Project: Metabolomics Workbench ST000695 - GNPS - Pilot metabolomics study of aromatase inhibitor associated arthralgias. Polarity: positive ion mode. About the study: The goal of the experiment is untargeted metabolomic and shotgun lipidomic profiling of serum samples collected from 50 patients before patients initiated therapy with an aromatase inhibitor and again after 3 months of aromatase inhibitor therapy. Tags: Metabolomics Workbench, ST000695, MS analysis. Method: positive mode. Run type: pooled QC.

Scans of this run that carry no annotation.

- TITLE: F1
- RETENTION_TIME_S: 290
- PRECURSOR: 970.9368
m/z          intensidade
333.301      74
350.338      65
509.195      68
565.248      154
621.309      1000
621.350      32
622.311      201
638.315      175
638.339      202
639.343      33
660.377      144
660.905      196
683.221      224
970.940      117

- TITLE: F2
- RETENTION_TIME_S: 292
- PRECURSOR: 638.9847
m/z          intensidade
223.052      76
271.206      49
272.209      35
279.115      77
280.118      37
335.177      80
336.181      60
453.123      109
454.127      86
509.185      322
510.188      316
565.248      178
566.251      313
621.309      440
622.312      1000

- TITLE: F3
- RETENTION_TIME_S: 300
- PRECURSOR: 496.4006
m/z          intensidade
104.107      29
133.064      219
133.084      54
153.054      29
177.091      825
184.073      145
283.160      405
376.286      73
419.351      46
420.353      195
436.313      216
478.329      66
479.387      187
496.405      1000

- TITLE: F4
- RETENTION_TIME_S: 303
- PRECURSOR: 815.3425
m/z          intensidade
116.966      57
195.036      827
219.174      187
580.341      25
686.395      36
798.510      105
815.340      1000

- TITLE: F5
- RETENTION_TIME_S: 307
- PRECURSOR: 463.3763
m/z          intensidade
59.062       58
71.089       47
111.083      30
137.090      66
167.063      55
177.086      75
195.039      288
342.017      26
342.947      78
370.260      81
385.353      28
403.351      57
403.373      85
417.377      58
427.353      97
428.353      117
430.086      97
445.370      842
446.103      159
446.127      248
463.371      1000

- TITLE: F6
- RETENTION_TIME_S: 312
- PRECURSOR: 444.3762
m/z          intensidade
57.072       61
59.063       1000
177.089      36
217.015      39
250.174      282
315.179      332
338.341      49
347.324      100
357.246      84
384.212      210
399.256      178
427.242      166
427.316      985
427.349      166
427.369      350
427.392      111

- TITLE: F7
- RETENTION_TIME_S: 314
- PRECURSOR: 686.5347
m/z          intensidade
86.093       46
146.982      34
184.072      531
341.009      52
514.458      380
638.426      36
638.451      430
644.308      72
675.542      1000
686.528      279

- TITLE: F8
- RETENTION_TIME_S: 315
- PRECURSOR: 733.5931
m/z          intensidade
184.073      355
675.544      1000
733.586      283

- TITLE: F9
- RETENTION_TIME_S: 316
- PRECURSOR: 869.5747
m/z          intensidade
184.073      212
675.542      1000
869.573      170

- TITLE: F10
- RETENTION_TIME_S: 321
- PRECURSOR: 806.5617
m/z          intensidade
184.072      191
222.087      15
341.122      13
354.130      15
537.341      34
541.473      9
550.350      33
606.417      23
621.436      32
650.439      44
653.433      8
660.452      9
661.465      123
665.473      24
666.437      8
690.472      22
706.475      12
723.540      14
724.548      58
748.546      67
760.562      15
806.557      1000

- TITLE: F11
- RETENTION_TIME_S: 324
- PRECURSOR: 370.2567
m/z          intensidade
59.063       23
86.101       42
107.085      42
136.929      71
162.947      149
180.959      68
227.128      31
240.036      31
262.256      165
325.324      37
353.346      57
361.254      390
370.261      1000

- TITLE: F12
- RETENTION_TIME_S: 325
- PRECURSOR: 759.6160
m/z          intensidade
184.073      253
701.558      1000
